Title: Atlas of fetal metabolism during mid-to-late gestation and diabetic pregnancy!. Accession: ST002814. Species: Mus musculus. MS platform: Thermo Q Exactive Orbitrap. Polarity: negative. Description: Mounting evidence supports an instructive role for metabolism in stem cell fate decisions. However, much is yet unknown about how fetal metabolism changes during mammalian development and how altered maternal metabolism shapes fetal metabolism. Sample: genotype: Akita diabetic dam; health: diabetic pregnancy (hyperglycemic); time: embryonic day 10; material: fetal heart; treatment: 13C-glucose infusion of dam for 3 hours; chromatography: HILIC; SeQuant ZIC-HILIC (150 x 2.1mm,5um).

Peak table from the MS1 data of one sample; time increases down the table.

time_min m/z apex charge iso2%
4.26 250.107 2.2e4 - -
4.31 92.036 1.4e5 - -
4.31 243.123 9.6e4 - -
4.31 159.028 7.2e4 - -
4.31 79.955 6.7e4 - -
4.31 182.937 6.0e4 - -
4.31 226.107 6.0e4 - -
4.31 314.090 5.8e4 - -
4.31 226.082 5.6e4 - -
4.31 130.081 4.4e4 - -
4.31 180.040 4.3e4 - -
4.31 170.100 4.1e4 - -
4.31 127.013 3.5e4 - -
4.31 174.039 3.4e4 - -
4.31 168.029 3.1e4 - -
4.31 192.065 2.8e4 - -
4.31 271.118 2.7e4 - -
4.31 201.050 2.5e4 - -
4.36 201.112 4.2e5 1 -
4.36 197.021 3.4e5 1 -
4.36 133.049 2.6e5 - -
4.36 89.030 1.4e5 - -
4.36 193.070 9.3e4 - -
4.36 149.044 8.4e4 - -
4.36 204.086 8.2e4 - -
4.36 306.067 7.1e4 - -
4.36 166.060 7.0e4 - -
4.36 223.010 5.8e4 - -
4.36 270.101 3.7e4 - -
4.36 89.010 3.6e4 - -
4.36 156.065 3.5e4 - -
4.36 125.045 3.2e4 - -
4.36 125.023 3.1e4 - -
4.36 188.055 2.4e4 - -
4.36 241.107 2.4e4 - -
4.36 145.039 2.3e4 - -
4.36 183.101 2.1e4 - -
4.42 89.001 2.6e5 - -
4.42 100.051 6.9e4 - -
4.42 183.030 4.1e4 - -
4.47 306.057 1.1e5 - -
4.47 308.072 4.3e4 - -
4.47 224.975 4.3e4 - -
4.47 213.011 2.9e4 - -
4.47 363.089 2.4e4 - -
4.47 112.002 1.9e4 - -
4.47 185.153 1.8e4 - -
4.52 342.120 1.5e5 - -
4.52 302.034 1.4e5 - -
4.52 196.071 1.2e5 - -
4.52 236.979 1.2e5 - -
4.52 115.002 9.2e4 - -
4.52 251.031 6.8e4 - -
4.52 179.957 6.6e4 - -
4.52 220.092 6.6e4 - -
4.52 156.987 6.5e4 - -
4.52 130.090 4.5e4 - -
4.52 444.197 4.2e4 - -
4.52 130.046 3.6e4 - -
4.52 341.123 3.4e4 - -
4.52 290.062 3.1e4 - -
4.52 198.061 2.9e4 - -
4.52 276.038 2.8e4 - -
4.52 267.082 2.7e4 - -
4.52 235.952 2.7e4 - -
4.52 287.103 2.5e4 - -
4.52 283.088 2.3e4 - -
4.52 185.092 1.7e4 - -
4.52 322.113 1.6e4 - -
4.57 217.082 2.0e5 1 -
4.57 176.055 8.6e4 - -
4.57 358.052 8.2e4 - -
4.57 130.069 7.4e4 - -
4.57 160.096 7.4e4 - -
4.57 280.077 6.2e4 - -
4.57 231.942 6.1e4 - -
4.57 241.898 5.5e4 - -
4.57 207.076 4.0e4 - -
4.57 350.080 3.5e4 - -
4.57 301.038 3.1e4 - -
4.57 484.162 3.0e4 - -
4.57 148.969 2.4e4 - -
4.57 161.092 2.3e4 - -
4.57 248.079 2.2e4 - -
4.62 281.098 2.8e5 - -
4.62 103.013 2.2e5 - -
4.62 151.024 1.6e5 - -
4.62 328.098 1.3e5 - -
4.62 239.986 1.1e5 - -
4.62 209.948 7.2e4 - -
4.62 300.119 6.6e4 - -
4.62 124.982 6.6e4 - -
4.62 158.117 5.2e4 - -
4.62 281.061 4.2e4 - -
4.62 162.938 4.1e4 - -
4.62 198.078 3.9e4 - -
4.62 162.018 3.6e4 - -
4.62 225.925 3.3e4 - -
4.62 330.105 2.9e4 - -
4.62 265.102 2.8e4 - -
